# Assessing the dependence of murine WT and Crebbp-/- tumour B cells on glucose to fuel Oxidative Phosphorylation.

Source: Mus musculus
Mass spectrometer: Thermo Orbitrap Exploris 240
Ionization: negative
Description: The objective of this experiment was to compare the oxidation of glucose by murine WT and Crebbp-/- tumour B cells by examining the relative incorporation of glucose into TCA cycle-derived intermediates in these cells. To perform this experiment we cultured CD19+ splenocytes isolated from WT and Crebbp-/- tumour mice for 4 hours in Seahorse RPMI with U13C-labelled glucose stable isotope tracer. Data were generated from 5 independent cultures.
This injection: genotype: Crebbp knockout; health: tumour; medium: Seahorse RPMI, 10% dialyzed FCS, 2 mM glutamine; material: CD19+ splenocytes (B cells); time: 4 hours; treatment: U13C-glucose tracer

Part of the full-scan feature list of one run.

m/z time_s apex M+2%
234.921 380 6.4e4 -
319.990 380 6.1e4 -
275.098 380 4.1e4 -
262.079 380 4.0e4 -
276.932 381 5.6e5 -
311.912 381 5.1e5 -
336.898 381 3.8e5 12
334.913 381 1.1e5 -
277.931 381 1.1e5 -
321.987 381 5.3e4 -
206.031 381 5.2e4 -
260.918 381 4.5e4 -
258.921 382 3.8e5 -
390.886 382 1.7e5 44
223.050 382 1.3e5 -
434.892 382 9.7e4 -
335.902 382 9.5e4 -
316.902 382 7.6e4 -
379.909 382 6.8e4 -
218.043 382 6.1e4 -
246.065 382 5.2e4 -
217.030 382 4.8e4 -
389.889 382 4.6e4 -
358.912 382 3.9e4 -
247.061 383 5.7e5 -
406.902 383 1.7e5 -
449.113 383 1.3e5 -
250.050 383 1.2e5 -
245.043 383 1.2e5 -
356.915 383 9.4e4 -
236.928 383 8.8e4 -
174.947 383 8.1e4 -
207.072 383 7.9e4 -
357.954 383 6.2e4 -
433.896 383 5.3e4 -
396.865 383 4.7e4 -
786.147 383 4.5e4 -
242.961 383 4.4e4 -
246.051 383 4.3e4 -
152.884 383 4.2e4 -
357.915 383 4.2e4 -
329.923 384 6.0e5 -
221.053 384 3.3e5 -
205.075 384 1.8e5 -
380.905 384 9.4e4 -
451.110 384 5.8e4 -
260.017 384 5.3e4 -
355.919 384 4.9e4 -
246.049 384 4.8e4 -
146.046 384 3.7e4 -
180.067 385 7.0e5 -
156.043 385 4.2e5 -
139.043 385 2.7e5 -
224.040 385 2.5e5 -
366.104 385 2.1e5 -
158.040 385 1.6e5 -
215.033 385 1.2e5 -
440.872 385 1.0e5 -
257.925 385 1.0e5 -
216.043 385 9.0e4 -
302.018 385 8.7e4 -
439.876 385 6.0e4 -
278.928 385 5.5e4 -
247.057 385 5.2e4 -
184.109 385 4.7e4 -
78.959 385 4.7e4 -
435.893 385 4.4e4 -
355.957 385 4.3e4 -
220.050 385 4.2e4 -
243.017 385 4.0e4 -
402.081 385 3.8e4 -
135.030 386 5.2e5 -
132.946 386 9.8e4 -
223.044 386 7.7e4 -
178.054 386 7.5e4 -
259.921 386 6.4e4 -
248.061 386 5.8e4 -
108.902 386 5.5e4 -
233.935 386 5.2e4 -
436.889 386 5.1e4 -
110.899 386 4.8e4 -
289.050 386 4.7e4 -
138.033 386 4.5e4 -
174.077 386 4.5e4 -
302.928 386 4.3e4 -
354.061 386 4.1e4 -
249.058 387 2.0e5 -
239.004 387 8.7e4 -
234.931 388 1.8e5 -
181.070 388 8.7e4 -
455.097 388 3.9e4 -
197.808 389 5.4e5 -
195.811 389 4.1e5 -
199.805 389 2.5e5 -
162.839 389 1.8e5 -
160.842 389 1.6e5 -
198.061 389 5.7e4 -
247.057 389 4.9e4 -
443.139 389 4.7e4 -
407.162 389 4.6e4 -
